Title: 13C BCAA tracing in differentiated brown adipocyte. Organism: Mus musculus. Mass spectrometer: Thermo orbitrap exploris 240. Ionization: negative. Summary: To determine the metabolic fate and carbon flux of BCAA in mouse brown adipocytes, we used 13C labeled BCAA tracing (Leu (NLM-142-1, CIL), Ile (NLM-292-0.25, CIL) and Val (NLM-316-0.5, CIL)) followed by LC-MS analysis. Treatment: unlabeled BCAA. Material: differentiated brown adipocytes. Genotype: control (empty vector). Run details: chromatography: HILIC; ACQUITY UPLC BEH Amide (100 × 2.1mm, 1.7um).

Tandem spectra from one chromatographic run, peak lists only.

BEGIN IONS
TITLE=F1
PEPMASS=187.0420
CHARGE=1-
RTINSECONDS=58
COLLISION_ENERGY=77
129.0558 100
187.0420 46
115.0209 29
74.9620 16
42.9997 7
137.9407 7
89.9490 5
END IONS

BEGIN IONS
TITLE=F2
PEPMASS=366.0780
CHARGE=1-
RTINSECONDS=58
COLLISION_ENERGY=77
61.9884 100
129.0558 32
214.0334 24
101.9810 9
END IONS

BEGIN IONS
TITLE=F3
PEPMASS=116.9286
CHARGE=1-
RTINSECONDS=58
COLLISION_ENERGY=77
116.9287 100
99.9259 28
59.0139 1
END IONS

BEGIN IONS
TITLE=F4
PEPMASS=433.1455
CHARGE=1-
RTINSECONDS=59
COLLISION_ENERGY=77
129.0558 100
281.1009 24
61.9884 10
169.0483 8
146.9660 4
184.0356 4
END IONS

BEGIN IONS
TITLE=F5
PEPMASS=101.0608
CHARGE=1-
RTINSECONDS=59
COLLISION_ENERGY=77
101.0609 100
57.0346 1
END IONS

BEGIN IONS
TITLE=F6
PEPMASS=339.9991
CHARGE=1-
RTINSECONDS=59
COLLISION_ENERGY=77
129.0558 100
187.0144 51
144.9618 41
188.9516 32
59.0139 4
END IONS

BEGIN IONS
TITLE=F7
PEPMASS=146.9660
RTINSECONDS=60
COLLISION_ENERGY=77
61.9884 100
END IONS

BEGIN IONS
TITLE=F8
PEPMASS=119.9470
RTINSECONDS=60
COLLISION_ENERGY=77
79.9574 100
61.9883 60
END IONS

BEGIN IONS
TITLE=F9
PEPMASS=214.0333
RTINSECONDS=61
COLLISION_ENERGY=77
61.9884 100
129.0558 17
101.9810 7
END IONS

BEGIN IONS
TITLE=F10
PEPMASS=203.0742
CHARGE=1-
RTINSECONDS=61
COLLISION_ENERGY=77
158.9774 100
129.0561 55
66.8687 37
114.4060 35
60.6629 35
100.4804 33
46.1477 33
67.5590 32
64.5869 32
103.8351 32
55.9313 31
END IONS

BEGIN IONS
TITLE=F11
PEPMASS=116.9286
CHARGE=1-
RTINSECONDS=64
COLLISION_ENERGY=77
116.9287 100
99.9259 31
END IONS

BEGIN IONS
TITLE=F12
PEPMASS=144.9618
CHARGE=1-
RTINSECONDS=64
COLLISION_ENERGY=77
61.9884 100
END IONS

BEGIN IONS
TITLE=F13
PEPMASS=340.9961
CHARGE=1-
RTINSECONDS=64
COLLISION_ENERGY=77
129.0558 100
187.0144 56
144.9618 44
188.9517 32
74.9620 5
END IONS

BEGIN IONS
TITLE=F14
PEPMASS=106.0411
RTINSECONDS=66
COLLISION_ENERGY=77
59.9966 100
106.0412 93
40.9864 6
40.0482 6
END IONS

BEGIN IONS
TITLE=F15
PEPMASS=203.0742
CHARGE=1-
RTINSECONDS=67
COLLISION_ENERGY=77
160.4043 100
113.6919 92
69.9560 91
115.9242 85
53.2536 84
177.6469 84
121.6666 83
107.4862 82
84.7568 76
END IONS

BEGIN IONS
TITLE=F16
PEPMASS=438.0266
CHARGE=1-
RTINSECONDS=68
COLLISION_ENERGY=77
353.0486 100
79.9574 24
375.0307 18
93.0346 12
61.9884 6
END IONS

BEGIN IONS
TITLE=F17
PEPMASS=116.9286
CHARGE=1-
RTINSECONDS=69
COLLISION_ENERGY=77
116.9287 100
99.9259 30
END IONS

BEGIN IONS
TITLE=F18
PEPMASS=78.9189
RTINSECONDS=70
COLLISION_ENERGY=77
78.9189 100
END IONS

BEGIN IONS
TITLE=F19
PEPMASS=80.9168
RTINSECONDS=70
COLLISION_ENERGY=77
80.9168 100
80.9651 1
END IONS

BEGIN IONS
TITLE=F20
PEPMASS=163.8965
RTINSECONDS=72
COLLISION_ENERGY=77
78.9189 100
61.9884 73
163.8966 14
END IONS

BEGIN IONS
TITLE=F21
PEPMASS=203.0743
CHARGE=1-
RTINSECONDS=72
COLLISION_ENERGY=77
147.9711 100
186.2888 99
66.1481 94
131.4411 94
95.2742 86
77.0167 86
47.3050 84
171.0706 82
END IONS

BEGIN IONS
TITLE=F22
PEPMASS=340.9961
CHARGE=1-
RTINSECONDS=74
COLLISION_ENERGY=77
129.0559 100
187.0145 55
144.9619 49
188.9517 34
74.9620 5
END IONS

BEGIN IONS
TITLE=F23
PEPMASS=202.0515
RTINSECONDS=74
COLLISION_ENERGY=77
49.4711 100
88.9056 91
57.9596 84
55.5233 82
126.2644 82
91.8048 80
81.3897 77
152.6406 74
90.6761 74
54.0800 73
END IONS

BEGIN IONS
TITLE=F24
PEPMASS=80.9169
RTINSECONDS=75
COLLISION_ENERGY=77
80.9169 100
80.9652 1
END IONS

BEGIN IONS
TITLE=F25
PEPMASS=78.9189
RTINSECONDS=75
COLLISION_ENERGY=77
78.9189 100
END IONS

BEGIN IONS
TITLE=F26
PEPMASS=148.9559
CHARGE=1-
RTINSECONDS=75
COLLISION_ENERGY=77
121.0296 100
61.9884 92
63.9926 64
118.9078 52
122.9766 25
63.9625 21
79.9574 17
95.0502 14
63.9910 12
END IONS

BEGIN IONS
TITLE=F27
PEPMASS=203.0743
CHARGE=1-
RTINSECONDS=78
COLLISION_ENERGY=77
158.9778 100
129.0561 34
72.9988 30
64.9800 30
169.9672 29
129.8455 28
131.9041 28
END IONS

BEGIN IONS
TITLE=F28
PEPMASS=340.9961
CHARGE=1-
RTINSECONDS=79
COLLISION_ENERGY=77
129.0558 100
187.0145 50
144.9619 42
188.9516 33
74.9620 5
61.9884 4
END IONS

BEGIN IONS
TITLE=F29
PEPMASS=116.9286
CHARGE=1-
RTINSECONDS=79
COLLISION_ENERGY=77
116.9287 100
99.9259 33
59.0139 2
END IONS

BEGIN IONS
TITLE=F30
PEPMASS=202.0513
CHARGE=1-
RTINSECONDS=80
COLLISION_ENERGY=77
106.7455 100
165.0151 99
165.1592 98
166.5844 97
88.2941 97
158.6913 96
51.1772 96
131.1518 94
119.3072 93
169.5383 92
END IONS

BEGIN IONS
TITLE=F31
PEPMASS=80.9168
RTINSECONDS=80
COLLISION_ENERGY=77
80.9169 100
80.9652 2
END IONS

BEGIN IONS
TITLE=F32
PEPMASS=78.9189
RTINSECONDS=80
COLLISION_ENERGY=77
78.9189 100
END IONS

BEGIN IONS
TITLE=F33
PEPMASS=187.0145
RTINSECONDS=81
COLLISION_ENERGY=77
129.0559 100
115.0210 40
74.9620 15
42.9997 13
137.9409 9
89.9491 5
END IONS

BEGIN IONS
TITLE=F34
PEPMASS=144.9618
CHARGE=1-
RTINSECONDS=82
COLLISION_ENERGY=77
61.9884 100
END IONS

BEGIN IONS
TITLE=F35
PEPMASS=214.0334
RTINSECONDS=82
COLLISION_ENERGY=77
61.9884 100
129.0558 17
101.9809 6
END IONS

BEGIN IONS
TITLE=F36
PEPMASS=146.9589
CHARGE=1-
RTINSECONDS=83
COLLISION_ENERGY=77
61.9884 100
END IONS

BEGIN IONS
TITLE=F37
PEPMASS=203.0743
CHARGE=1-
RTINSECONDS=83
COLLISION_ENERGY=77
158.9775 100
107.2969 18
93.2479 17
122.9874 17
106.7903 16
156.6603 16
84.3408 16
59.8986 16
161.2326 15
47.7231 15
END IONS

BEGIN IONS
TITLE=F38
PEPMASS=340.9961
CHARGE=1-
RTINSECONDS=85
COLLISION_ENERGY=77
129.0558 100
187.0144 56
144.9618 43
188.9516 33
74.9619 4
END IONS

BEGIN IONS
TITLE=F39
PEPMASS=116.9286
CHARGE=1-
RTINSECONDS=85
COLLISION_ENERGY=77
116.9287 100
99.9258 31
END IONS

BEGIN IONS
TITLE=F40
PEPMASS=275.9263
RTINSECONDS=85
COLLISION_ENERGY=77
61.9884 100
119.9471 21
121.9442 17
59.0139 11
146.9590 10
166.0620 9
190.9488 6
80.9652 5
END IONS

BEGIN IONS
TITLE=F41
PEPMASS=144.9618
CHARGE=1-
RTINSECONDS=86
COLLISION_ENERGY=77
101.0608 100
71.0139 84
118.0301 25
127.1150 16
END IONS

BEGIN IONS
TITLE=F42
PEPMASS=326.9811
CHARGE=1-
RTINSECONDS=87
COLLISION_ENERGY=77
115.0401 100
172.9987 59
144.9618 53
188.9516 38
309.2440 6
92.9280 5
61.9883 5
89.9490 5
END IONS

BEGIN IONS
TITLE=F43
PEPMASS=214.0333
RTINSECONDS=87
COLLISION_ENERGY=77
61.9884 100
129.0558 20
101.9808 7
END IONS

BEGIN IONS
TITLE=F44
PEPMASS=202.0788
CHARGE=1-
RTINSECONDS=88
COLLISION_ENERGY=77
158.9774 100
59.0140 5
129.0559 5
END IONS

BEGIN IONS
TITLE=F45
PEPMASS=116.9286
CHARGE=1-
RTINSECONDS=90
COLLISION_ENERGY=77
116.9287 100
99.9259 31
END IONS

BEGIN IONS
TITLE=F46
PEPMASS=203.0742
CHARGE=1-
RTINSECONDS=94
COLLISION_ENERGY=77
70.1537 100
158.9773 99
99.6216 97
81.6182 94
70.4729 90
108.1229 89
91.9016 86
END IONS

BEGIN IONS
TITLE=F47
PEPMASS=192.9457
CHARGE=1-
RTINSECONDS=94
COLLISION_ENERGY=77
148.9560 100
146.9591 5
163.0278 4
END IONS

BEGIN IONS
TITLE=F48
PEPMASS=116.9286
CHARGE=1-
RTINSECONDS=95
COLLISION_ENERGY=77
116.9287 100
99.9259 31
59.0138 1
END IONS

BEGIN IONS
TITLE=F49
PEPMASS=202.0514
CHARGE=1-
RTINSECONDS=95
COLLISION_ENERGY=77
70.2670 100
162.1017 99
166.3530 97
180.8714 87
72.4559 84
121.1380 78
183.5466 76
END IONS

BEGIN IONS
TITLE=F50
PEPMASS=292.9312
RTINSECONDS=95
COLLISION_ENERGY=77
122.9758 100
61.9883 75
221.1547 41
79.9574 37
236.1053 32
220.1469 23
146.9661 21
207.9537 9
96.9602 8
115.0400 4
94.9810 4
59.0139 4
71.0139 4
END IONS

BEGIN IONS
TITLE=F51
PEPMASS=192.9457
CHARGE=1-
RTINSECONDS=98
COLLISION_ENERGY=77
148.9560 100
163.0279 6
192.9458 4
END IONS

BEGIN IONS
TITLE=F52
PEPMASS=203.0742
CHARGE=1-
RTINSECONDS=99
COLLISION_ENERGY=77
168.9462 100
48.3268 100
80.6134 95
109.1840 92
132.6848 84
133.8698 84
60.0285 81
END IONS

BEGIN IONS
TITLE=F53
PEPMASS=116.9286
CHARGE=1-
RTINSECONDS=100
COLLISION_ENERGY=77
116.9287 100
99.9259 28
59.0138 2
END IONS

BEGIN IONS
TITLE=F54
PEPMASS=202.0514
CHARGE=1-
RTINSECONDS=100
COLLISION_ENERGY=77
62.9078 100
200.3760 100
60.4087 95
133.8472 92
87.9397 91
96.2140 89
END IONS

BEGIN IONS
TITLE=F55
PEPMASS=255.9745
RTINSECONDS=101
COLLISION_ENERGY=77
170.9969 100
96.9601 29
79.9573 11
61.9884 5
57.9757 4
END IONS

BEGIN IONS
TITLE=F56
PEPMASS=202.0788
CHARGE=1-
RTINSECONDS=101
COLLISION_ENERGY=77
92.9284 100
59.0139 95
117.9291 82
130.8815 59
115.0765 47
END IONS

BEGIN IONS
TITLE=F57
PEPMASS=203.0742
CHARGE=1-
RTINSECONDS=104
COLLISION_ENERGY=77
114.4194 100
60.3545 93
98.0132 87
45.9344 85
107.4472 78
49.5700 77
66.8088 74
135.8112 72
102.3656 71
63.1058 70
59.5713 70
END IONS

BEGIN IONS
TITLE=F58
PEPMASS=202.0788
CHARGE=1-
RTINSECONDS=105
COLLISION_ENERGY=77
121.0298 100
117.9286 81
59.0140 75
137.9410 40
49.9075 32
94.0040 32
77.9259 28
46.0452 27
END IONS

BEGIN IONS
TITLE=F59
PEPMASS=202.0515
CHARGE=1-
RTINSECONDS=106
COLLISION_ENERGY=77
89.8633 100
183.5658 97
171.8163 97
73.2736 97
152.9947 96
45.6859 96
46.4062 90
END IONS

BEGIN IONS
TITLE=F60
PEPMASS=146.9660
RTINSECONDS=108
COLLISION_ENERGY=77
61.9884 100
END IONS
